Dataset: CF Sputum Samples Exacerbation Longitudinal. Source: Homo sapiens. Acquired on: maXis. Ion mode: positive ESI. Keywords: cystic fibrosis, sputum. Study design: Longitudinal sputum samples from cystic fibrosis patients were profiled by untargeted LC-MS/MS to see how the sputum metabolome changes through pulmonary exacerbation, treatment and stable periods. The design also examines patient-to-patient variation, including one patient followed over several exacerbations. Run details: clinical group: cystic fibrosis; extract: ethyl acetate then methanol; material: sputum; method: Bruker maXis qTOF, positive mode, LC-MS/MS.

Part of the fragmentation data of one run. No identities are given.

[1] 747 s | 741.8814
peaks = [
    (184.078,44),
    (200.954,38),
    (226.953,62),
    (235.139,24),
    (239.033,24),
    (265.965,94),
    (336.927,100),
    (382.927,34),
    (394.921,27),
    (401.939,32),
    (404.918,55),
    (420.922,26),
    (430.928,26),
    (472.909,51),
    (514.891,25),
    (592.871,24),
    (650.872,25),
    (670.611,25),
    (671.608,34),
    (679.388,25),
    (683.490,32),
    (738.712,24)
]

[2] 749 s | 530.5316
peaks = [
    (150.082,19),
    (150.129,14),
    (158.968,24),
    (187.945,17),
    (188.989,17),
    (200.952,31),
    (226.954,41),
    (230.930,15),
    (242.944,17),
    (260.992,13),
    (263.132,15),
    (265.980,13),
    (343.267,16),
    (353.822,13),
    (358.947,16),
    (362.940,21),
    (392.351,18),
    (393.068,14),
    (452.854,13),
    (482.384,14),
    (488.473,13),
    (530.532,100)
]

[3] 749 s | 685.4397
peaks = [
    (90.975,21),
    (129.993,25),
    (158.968,32),
    (175.119,19),
    (197.088,20),
    (218.915,18),
    (226.954,28),
    (243.932,17),
    (340.926,20),
    (343.197,20),
    (345.091,20),
    (362.924,28),
    (366.916,16),
    (372.173,16),
    (397.246,15),
    (430.925,19),
    (434.876,19),
    (472.888,18),
    (489.895,18),
    (624.824,17),
    (683.456,25),
    (685.439,100)
]

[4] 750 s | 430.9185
peaks = [
    (90.978,24),
    (158.016,7),
    (158.966,100),
    (159.967,13),
    (160.969,10),
    (176.978,13),
    (191.069,8),
    (225.085,12),
    (226.953,62),
    (227.961,10),
    (255.158,9),
    (265.111,9),
    (265.176,12),
    (284.111,9),
    (292.158,11),
    (295.153,13),
    (308.907,11),
    (309.796,6),
    (311.296,19),
    (312.302,9),
    (429.250,9),
    (429.326,7)
]

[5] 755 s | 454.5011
peaks = [
    (135.004,21),
    (166.932,23),
    (184.983,19),
    (198.222,24),
    (202.220,19),
    (226.251,29),
    (226.946,28),
    (227.048,20),
    (227.264,23),
    (227.880,21),
    (230.244,22),
    (254.289,23),
    (276.935,23),
    (282.323,33),
    (315.165,30),
    (319.191,21),
    (324.361,21),
    (365.131,23),
    (404.242,24),
    (436.488,35),
    (437.492,18),
    (454.506,100)
]

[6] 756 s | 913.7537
peaks = [
    (158.966,26),
    (221.970,21),
    (226.954,41),
    (265.970,24),
    (270.986,15),
    (309.989,17),
    (362.920,15),
    (406.964,14),
    (430.913,16),
    (469.272,14),
    (469.926,14),
    (556.863,15),
    (599.489,16),
    (600.552,21),
    (603.545,14),
    (711.904,14),
    (760.842,14),
    (834.679,19),
    (854.861,15),
    (910.876,15),
    (911.641,15),
    (913.748,100)
]

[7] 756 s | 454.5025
peaks = [
    (123.095,7),
    (140.963,11),
    (158.965,12),
    (184.986,10),
    (198.224,9),
    (202.221,10),
    (214.258,14),
    (226.256,17),
    (230.244,25),
    (240.913,9),
    (254.288,8),
    (258.285,13),
    (263.128,8),
    (270.983,11),
    (273.110,11),
    (282.320,10),
    (286.320,13),
    (436.481,16),
    (437.493,9),
    (452.486,12),
    (452.524,12),
    (454.503,100)
]

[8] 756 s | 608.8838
peaks = [
    (120.989,13),
    (135.002,20),
    (159.978,15),
    (200.954,100),
    (201.960,17),
    (226.954,21),
    (231.060,12),
    (265.968,16),
    (269.997,13),
    (270.981,34),
    (271.992,13),
    (282.315,17),
    (284.299,11),
    (299.067,15),
    (299.194,12),
    (305.197,11),
    (323.168,15),
    (336.926,17),
    (404.931,13),
    (405.231,14),
    (567.432,14),
    (606.718,12)
]

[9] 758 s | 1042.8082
peaks = [
    (122.037,21),
    (158.967,21),
    (200.951,24),
    (226.955,100),
    (294.934,22),
    (343.016,22),
    (362.930,33),
    (430.917,76),
    (498.904,32),
    (530.527,43),
    (531.534,100),
    (532.539,30),
    (544.204,25),
    (566.894,48),
    (572.988,22),
    (634.882,46),
    (650.821,20),
    (702.893,28),
    (770.864,30),
    (864.799,23),
    (872.812,20),
    (915.237,24)
]

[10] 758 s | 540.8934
peaks = [
    (129.987,18),
    (135.002,27),
    (137.058,17),
    (158.964,39),
    (197.980,19),
    (200.955,100),
    (201.954,30),
    (203.007,21),
    (226.956,35),
    (243.941,19),
    (249.078,18),
    (254.291,20),
    (265.971,19),
    (267.118,22),
    (269.308,16),
    (270.983,39),
    (350.826,19),
    (352.188,16),
    (366.985,19),
    (436.488,20),
    (538.596,16),
    (539.377,21)
]

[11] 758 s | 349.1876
peaks = [
    (150.039,19),
    (175.038,21),
    (192.154,22),
    (213.097,17),
    (219.050,11),
    (219.127,4),
    (231.024,12),
    (305.193,10),
    (328.680,21),
    (330.208,24),
    (347.160,19),
    (349.182,100)
]

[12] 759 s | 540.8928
peaks = [
    (129.988,23),
    (134.983,19),
    (135.005,58),
    (136.007,16),
    (158.965,24),
    (181.063,20),
    (197.979,20),
    (199.979,23),
    (200.954,100),
    (226.956,24),
    (243.950,19),
    (249.181,20),
    (254.294,19),
    (270.985,18),
    (283.277,20),
    (336.917,23),
    (339.149,16),
    (362.928,20),
    (500.372,18),
    (538.607,38),
    (538.702,18),
    (539.289,17)
]

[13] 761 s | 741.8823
peaks = [
    (150.136,38),
    (158.968,31),
    (200.959,57),
    (226.954,68),
    (235.134,26),
    (254.932,29),
    (265.967,76),
    (268.943,28),
    (296.957,32),
    (308.292,26),
    (336.933,100),
    (362.924,54),
    (381.297,29),
    (390.925,27),
    (404.914,35),
    (430.918,56),
    (490.886,29),
    (549.766,27),
    (559.519,29),
    (580.995,37),
    (588.590,26),
    (739.637,28)
]

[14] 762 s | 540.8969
peaks = [
    (129.989,33),
    (130.067,16),
    (132.997,11),
    (135.004,57),
    (136.012,16),
    (144.156,12),
    (150.124,14),
    (158.965,15),
    (160.974,19),
    (197.977,11),
    (200.953,100),
    (201.962,17),
    (202.990,12),
    (205.094,17),
    (226.950,35),
    (282.333,12),
    (294.941,17),
    (367.225,14),
    (391.208,12),
    (502.788,14),
    (538.323,13),
    (538.603,40)
]

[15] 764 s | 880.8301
peaks = [
    (123.042,45),
    (135.000,45),
    (158.965,34),
    (217.110,36),
    (226.955,100),
    (265.968,77),
    (333.961,41),
    (335.046,49),
    (336.928,50),
    (362.930,77),
    (373.199,36),
    (401.942,49),
    (404.916,38),
    (430.914,47),
    (472.906,90),
    (472.996,36),
    (474.963,42),
    (537.923,39),
    (542.932,64),
    (598.417,36),
    (610.921,62),
    (714.221,59)
]

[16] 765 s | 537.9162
peaks = [
    (107.050,15),
    (129.989,23),
    (132.988,16),
    (158.965,33),
    (160.969,19),
    (173.024,13),
    (197.977,17),
    (200.953,100),
    (221.970,12),
    (226.947,39),
    (265.967,51),
    (282.269,12),
    (282.310,15),
    (337.213,12),
    (366.909,11),
    (398.870,13),
    (413.170,13),
    (482.527,12),
    (496.314,16),
    (520.556,12),
    (535.483,12),
    (535.576,12)
]

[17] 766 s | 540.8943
peaks = [
    (129.990,13),
    (135.003,54),
    (158.965,50),
    (197.966,17),
    (200.953,100),
    (201.953,17),
    (202.996,13),
    (203.033,13),
    (206.147,12),
    (231.066,15),
    (256.268,17),
    (265.966,12),
    (281.321,12),
    (295.060,16),
    (303.076,13),
    (330.891,18),
    (378.903,14),
    (383.905,15),
    (407.225,12),
    (460.860,14),
    (482.535,15),
    (520.587,15)
]

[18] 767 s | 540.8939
peaks = [
    (123.077,17),
    (129.991,16),
    (130.994,14),
    (132.988,13),
    (135.002,44),
    (158.964,28),
    (197.973,16),
    (198.075,12),
    (200.953,100),
    (201.960,14),
    (219.100,13),
    (221.072,14),
    (221.979,15),
    (226.954,42),
    (240.274,13),
    (263.119,24),
    (270.982,23),
    (310.322,14),
    (420.854,17),
    (471.344,13),
    (503.333,14),
    (538.603,35)
]

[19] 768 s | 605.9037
peaks = [
    (129.989,23),
    (158.968,21),
    (163.107,22),
    (197.971,20),
    (200.953,100),
    (226.952,34),
    (249.163,18),
    (265.965,62),
    (282.313,41),
    (296.998,20),
    (312.141,22),
    (321.178,22),
    (331.022,21),
    (336.937,18),
    (371.248,19),
    (376.215,26),
    (404.923,19),
    (423.898,22),
    (510.561,18),
    (571.208,28),
    (591.650,18),
    (603.394,18)
]

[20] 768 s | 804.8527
peaks = [
    (158.964,75),
    (226.956,100),
    (243.938,30),
    (261.919,31),
    (336.925,59),
    (361.357,25),
    (362.935,24),
    (383.313,34),
    (420.896,36),
    (430.920,74),
    (472.905,24),
    (498.907,54),
    (531.974,28),
    (534.958,34),
    (537.912,28),
    (566.919,52),
    (610.872,29),
    (625.877,28),
    (703.037,31),
    (709.389,38),
    (710.370,28),
    (770.844,25)
]

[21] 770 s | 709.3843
peaks = [
    (106.949,43),
    (158.968,61),
    (216.936,50),
    (226.953,100),
    (227.961,58),
    (242.931,49),
    (243.947,45),
    (276.945,42),
    (285.933,46),
    (301.077,50),
    (327.040,63),
    (369.192,56),
    (371.394,48),
    (381.309,49),
    (394.893,57),
    (430.924,50),
    (438.982,59),
    (507.175,58),
    (551.325,54),
    (582.879,43),
    (707.502,53),
    (709.382,64)
]

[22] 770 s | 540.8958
peaks = [
    (129.986,18),
    (158.967,9),
    (180.959,7),
    (199.001,9),
    (200.954,100),
    (201.958,12),
    (226.956,15),
    (265.974,8),
    (266.961,11),
    (267.082,7),
    (270.984,13),
    (282.316,8),
    (298.025,12),
    (336.937,11),
    (337.093,8),
    (352.054,8),
    (422.879,8),
    (464.533,9),
    (506.302,10),
    (538.602,19),
    (539.303,9),
    (539.377,9)
]

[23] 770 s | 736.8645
peaks = [
    (129.983,24),
    (158.965,37),
    (159.973,20),
    (226.954,100),
    (242.932,33),
    (259.916,23),
    (265.967,24),
    (270.972,22),
    (293.173,23),
    (338.043,19),
    (362.923,53),
    (364.936,19),
    (430.922,63),
    (463.893,27),
    (473.888,19),
    (496.170,25),
    (502.877,23),
    (542.190,20),
    (560.834,20),
    (565.689,21),
    (566.885,41),
    (601.528,20)
]

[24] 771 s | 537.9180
peaks = [
    (129.988,62),
    (130.990,27),
    (150.132,26),
    (158.964,54),
    (200.954,100),
    (221.114,24),
    (226.956,73),
    (230.927,27),
    (254.291,58),
    (264.982,29),
    (265.971,26),
    (271.130,24),
    (282.316,24),
    (337.155,28),
    (347.921,24),
    (439.332,32),
    (476.269,33),
    (482.522,29),
    (483.528,27),
    (520.606,28),
    (536.275,24),
    (536.375,30)
]

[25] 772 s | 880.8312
peaks = [
    (158.965,65),
    (200.951,45),
    (217.107,44),
    (226.955,100),
    (263.897,38),
    (268.965,44),
    (271.989,39),
    (336.926,85),
    (364.937,38),
    (401.935,39),
    (404.920,41),
    (406.960,39),
    (430.924,38),
    (472.908,92),
    (474.938,53),
    (497.130,39),
    (514.904,45),
    (540.894,77),
    (612.885,47),
    (658.847,48),
    (709.394,58),
    (787.862,50)
]

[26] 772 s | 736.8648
peaks = [
    (200.965,41),
    (218.923,38),
    (226.954,74),
    (229.957,52),
    (361.275,39),
    (362.931,72),
    (397.949,39),
    (404.907,50),
    (430.922,100),
    (462.943,41),
    (465.950,41),
    (466.943,52),
    (498.931,48),
    (535.050,40),
    (553.833,40),
    (634.885,48),
    (650.298,41),
    (654.813,47),
    (669.542,48),
    (670.658,42),
    (702.875,61),
    (733.540,52)
]

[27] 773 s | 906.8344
peaks = [
    (184.078,8),
    (226.955,53),
    (294.152,8),
    (294.942,8),
    (362.927,46),
    (363.931,15),
    (430.918,100),
    (431.919,13),
    (448.920,8),
    (463.269,10),
    (464.053,8),
    (469.925,8),
    (486.930,8),
    (498.910,38),
    (566.907,30),
    (634.889,13),
    (667.519,9),
    (702.869,8),
    (703.871,9),
    (771.524,11),
    (843.823,8),
    (903.792,8)
]

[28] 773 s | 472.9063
peaks = [
    (129.987,20),
    (130.985,25),
    (132.995,25),
    (135.004,19),
    (158.963,21),
    (161.020,23),
    (197.976,33),
    (200.956,100),
    (226.961,21),
    (239.963,16),
    (260.173,17),
    (267.101,19),
    (305.217,26),
    (341.245,27),
    (405.199,23),
    (416.372,22),
    (435.329,26),
    (439.199,20),
    (470.402,18),
    (471.106,18),
    (471.266,29),
    (471.332,33)
]

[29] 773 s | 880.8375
peaks = [
    (136.113,38),
    (217.102,49),
    (226.956,89),
    (265.971,44),
    (290.080,21),
    (294.939,23),
    (336.929,26),
    (337.034,24),
    (353.280,22),
    (362.926,24),
    (362.949,26),
    (430.907,27),
    (431.924,22),
    (472.912,28),
    (499.914,25),
    (608.883,100),
    (610.885,22),
    (610.922,21),
    (659.870,21),
    (676.867,34),
    (741.869,33),
    (790.775,23)
]

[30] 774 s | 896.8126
peaks = [
    (106.961,22),
    (150.127,71),
    (226.954,100),
    (242.924,28),
    (265.967,21),
    (270.976,22),
    (294.954,26),
    (305.997,24),
    (354.900,22),
    (362.927,32),
    (420.870,21),
    (420.905,37),
    (430.912,36),
    (469.933,21),
    (475.054,28),
    (498.905,22),
    (540.886,25),
    (557.083,22),
    (582.848,24),
    (626.908,30),
    (693.822,21),
    (695.795,21)
]

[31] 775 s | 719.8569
peaks = [
    (120.967,28),
    (137.054,27),
    (158.967,74),
    (174.935,25),
    (175.961,25),
    (184.074,46),
    (200.953,25),
    (226.954,100),
    (242.932,39),
    (294.941,22),
    (311.938,26),
    (313.993,28),
    (362.922,36),
    (378.910,24),
    (380.967,23),
    (430.919,47),
    (451.124,22),
    (472.914,24),
    (498.940,24),
    (542.941,22),
    (716.776,24),
    (719.864,24)
]

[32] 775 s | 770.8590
peaks = [
    (135.004,4),
    (183.091,4),
    (184.076,10),
    (200.955,6),
    (226.757,4),
    (226.954,100),
    (227.960,5),
    (253.143,4),
    (294.942,9),
    (295.949,4),
    (362.929,42),
    (430.917,22),
    (430.988,4),
    (431.932,4),
    (530.864,4),
    (544.505,5),
    (566.897,6),
    (569.891,4),
    (587.321,4),
    (703.517,4),
    (768.588,5),
    (770.852,6)
]

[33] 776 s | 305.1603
peaks = [
    (91.055,30),
    (212.238,64),
    (212.815,11),
    (213.248,24),
    (214.246,22),
    (284.118,19),
    (290.192,19),
    (298.193,3),
    (305.164,100)
]

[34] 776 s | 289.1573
peaks = [
    (123.909,38),
    (125.998,91),
    (149.922,86),
    (151.128,100),
    (160.982,52),
    (162.985,62),
    (177.076,88),
    (183.096,50),
    (194.990,67),
    (196.984,89),
    (226.164,67),
    (247.037,61),
    (247.225,72),
    (259.179,67),
    (266.048,50)
]

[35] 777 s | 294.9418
peaks = [
    (90.975,57),
    (108.984,54),
    (158.964,100),
    (169.016,13),
    (174.128,5),
    (223.119,36),
    (235.098,35),
    (275.050,71),
    (282.172,32),
    (293.207,38)
]

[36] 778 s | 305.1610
peaks = [
    (91.053,46),
    (151.001,32),
    (170.965,34),
    (209.109,4),
    (212.238,76),
    (213.245,25),
    (305.163,100)
]

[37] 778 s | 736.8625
peaks = [
    (122.097,36),
    (158.967,54),
    (200.956,61),
    (226.954,100),
    (265.964,46),
    (266.978,33),
    (270.984,36),
    (276.084,37),
    (291.139,35),
    (329.900,33),
    (336.925,36),
    (362.928,58),
    (379.917,42),
    (406.952,43),
    (430.911,46),
    (463.899,33),
    (498.914,41),
    (530.880,36),
    (537.922,31),
    (642.219,38),
    (672.934,33),
    (702.910,37)
]

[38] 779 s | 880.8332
peaks = [
    (175.998,17),
    (184.075,20),
    (200.957,15),
    (226.956,100),
    (353.280,17),
    (362.932,29),
    (363.926,17),
    (379.915,15),
    (401.940,16),
    (469.946,20),
    (472.908,31),
    (540.900,35),
    (566.897,19),
    (605.901,25),
    (608.889,28),
    (673.896,26),
    (743.920,17),
    (744.550,19),
    (746.886,15),
    (811.589,20),
    (813.348,16),
    (832.932,19)
]

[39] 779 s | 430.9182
peaks = [
    (90.979,19),
    (91.982,7),
    (104.997,7),
    (150.128,12),
    (158.965,100),
    (199.993,6),
    (226.954,61),
    (227.948,9),
    (228.959,8),
    (249.955,7),
    (270.131,7),
    (294.022,8),
    (311.290,7),
    (320.127,7),
    (343.186,8),
    (349.117,8),
    (361.236,8),
    (361.270,9),
    (383.235,6),
    (399.240,6),
    (417.290,10),
    (429.283,9)
]

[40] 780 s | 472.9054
peaks = [
    (116.060,25),
    (129.988,46),
    (130.024,24),
    (135.006,100),
    (146.983,20),
    (158.964,54),
    (164.075,30),
    (197.972,39),
    (200.956,77),
    (209.084,24),
    (226.962,30),
    (240.910,18),
    (241.052,20),
    (255.215,19),
    (266.182,23),
    (319.184,26),
    (371.218,25),
    (414.279,18),
    (437.124,17),
    (445.209,19),
    (471.269,25),
    (471.323,20)
]

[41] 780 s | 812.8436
peaks = [
    (135.004,18),
    (150.129,86),
    (226.952,100),
    (227.976,23),
    (339.267,23),
    (352.909,17),
    (402.959,21),
    (404.916,27),
    (406.950,34),
    (469.919,27),
    (470.346,18),
    (472.900,42),
    (540.887,46),
    (542.932,21),
    (559.873,18),
    (592.318,24),
    (608.882,72),
    (609.029,18),
    (610.931,21),
    (676.865,19),
    (808.604,20),
    (810.604,62)
]

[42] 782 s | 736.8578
peaks = [
    (155.182,14),
    (158.965,33),
    (200.957,19),
    (217.116,15),
    (226.951,100),
    (265.971,16),
    (270.981,28),
    (336.931,24),
    (362.931,61),
    (378.903,28),
    (402.939,20),
    (430.921,24),
    (462.857,15),
    (464.881,20),
    (465.100,19),
    (517.052,15),
    (531.979,19),
    (605.904,19),
    (611.034,15),
    (632.126,15),
    (670.433,16),
    (672.578,15)
]

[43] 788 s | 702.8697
peaks = [
    (90.979,1),
    (158.965,8),
    (184.075,2),
    (200.954,2),
    (226.895,1),
    (226.954,100),
    (226.994,1),
    (227.959,7),
    (228.956,2),
    (229.086,1),
    (276.938,1),
    (294.941,13),
    (338.274,1),
    (362.930,26),
    (363.938,2),
    (364.927,2),
    (368.895,2),
    (430.918,11),
    (431.921,1),
    (498.906,2),
    (565.128,1),
    (566.912,1)
]

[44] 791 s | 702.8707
peaks = [
    (158.965,15),
    (160.034,2),
    (184.076,16),
    (185.080,2),
    (200.954,2),
    (226.954,100),
    (227.958,6),
    (230.927,2),
    (294.941,9),
    (336.934,2),
    (362.928,31),
    (363.937,5),
    (430.919,10),
    (433.039,2),
    (498.910,2),
    (518.858,2),
    (522.529,2),
    (566.894,2),
    (583.512,2),
    (657.535,2),
    (671.391,2),
    (701.281,2)
]

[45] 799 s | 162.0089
peaks = [
    (100.982,25),
    (114.928,37),
    (116.931,28),
    (118.926,45),
    (119.957,25),
    (120.080,26),
    (120.956,31),
    (122.949,26),
    (133.078,32),
    (134.099,42),
    (134.943,29),
    (135.104,100),
    (138.966,26),
    (140.961,24),
    (146.085,48),
    (148.109,22),
    (149.120,27),
    (152.939,27),
    (152.958,20),
    (153.074,25),
    (154.956,21),
    (156.972,23)
]

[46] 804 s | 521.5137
peaks = [
    (335.418,42),
    (384.163,48),
    (402.392,43),
    (424.478,40),
    (426.332,46),
    (430.831,43),
    (431.310,40),
    (432.837,46),
    (436.001,42),
    (439.320,41),
    (445.179,51),
    (451.504,50),
    (452.004,45),
    (453.359,60),
    (486.140,45),
    (488.834,42),
    (498.497,100),
    (500.893,41),
    (502.824,47),
    (507.503,64),
    (508.005,66),
    (515.700,42)
]

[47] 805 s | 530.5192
peaks = [
    (354.935,54),
    (399.319,51),
    (401.015,52),
    (408.366,62),
    (413.320,54),
    (426.336,44),
    (426.434,51),
    (428.957,61),
    (430.294,44),
    (430.364,49),
    (445.835,51),
    (451.509,50),
    (453.816,46),
    (454.834,45),
    (457.913,61),
    (463.843,100),
    (482.251,54),
    (485.824,50),
    (498.491,45),
    (519.503,52),
    (520.388,46),
    (521.265,51)
]

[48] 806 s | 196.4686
peaks = [
    (97.990,31),
    (109.961,42),
    (116.936,48),
    (124.930,31),
    (125.935,34),
    (131.951,35),
    (132.929,29),
    (132.947,28),
    (134.943,29),
    (138.954,51),
    (139.960,26),
    (144.932,27),
    (150.944,40),
    (152.931,29),
    (152.957,34),
    (153.954,31),
    (155.083,27),
    (156.964,60),
    (174.976,100),
    (175.984,39),
    (181.095,27),
    (194.912,41)
]

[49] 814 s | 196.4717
peaks = [
    (110.983,37),
    (113.968,33),
    (116.934,34),
    (120.951,36),
    (134.946,41),
    (137.966,34),
    (138.955,80),
    (142.986,33),
    (148.017,38),
    (152.954,38),
    (154.969,43),
    (156.966,89),
    (157.961,35),
    (161.965,33),
    (162.003,36),
    (168.925,36),
    (171.963,61),
    (172.975,45),
    (174.975,100),
    (179.978,35),
    (192.963,37),
    (192.986,34)
]

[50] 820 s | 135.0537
peaks = [
    (106.064,28),
    (115.967,44),
    (116.932,98),
    (120.083,100),
    (120.945,23),
    (121.087,88),
    (122.024,9),
    (132.083,23)
]

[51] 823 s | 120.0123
peaks = [
    (106.064,58),
    (107.075,90),
    (116.933,100)
]

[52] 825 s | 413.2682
peaks = [
    (189.017,26),
    (213.882,27),
    (274.891,32),
    (292.908,32),
    (294.901,23),
    (300.918,23),
    (310.916,34),
    (314.032,26),
    (314.852,28),
    (317.858,25),
    (318.864,24),
    (334.864,100),
    (342.408,26),
    (350.874,72),
    (352.876,54),
    (361.349,23),
    (368.885,63),
    (370.352,29),
    (370.890,75),
    (383.009,25),
    (388.891,35),
    (408.374,27)
]

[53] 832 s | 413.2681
peaks = [
    (165.032,34),
    (261.913,27),
    (268.900,31),
    (270.888,29),
    (273.906,30),
    (274.891,43),
    (284.873,28),
    (286.869,27),
    (292.906,40),
    (295.984,28),
    (310.919,54),
    (314.859,27),
    (316.855,46),
    (327.357,28),
    (328.936,50),
    (334.864,65),
    (356.876,29),
    (368.887,87),
    (370.883,100),
    (372.892,48),
    (382.359,28),
    (388.892,36)
]

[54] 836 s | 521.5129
peaks = [
    (354.879,51),
    (357.945,59),
    (371.156,62),
    (388.862,53),
    (395.483,55),
    (413.263,47),
    (423.829,52),
    (426.981,46),
    (438.473,58),
    (441.333,63),
    (442.500,99),
    (443.828,47),
    (450.993,53),
    (451.493,91),
    (458.496,67),
    (472.857,58),
    (474.846,44),
    (482.885,49),
    (498.504,66),
    (507.493,100),
    (507.501,46),
    (516.514,48)
]

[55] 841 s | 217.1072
peaks = [
    (88.013,54),
    (131.976,58),
    (135.938,51),
    (136.934,55),
    (149.012,50),
    (151.936,54),
    (154.964,58),
    (157.938,54),
    (158.971,87),
    (170.965,64),
    (174.978,100),
    (176.978,96),
    (178.124,49),
    (179.967,58),
    (181.956,59),
    (182.937,58),
    (188.973,49),
    (191.947,59),
    (199.001,63),
    (199.999,93),
    (201.006,64),
    (206.979,56)
]
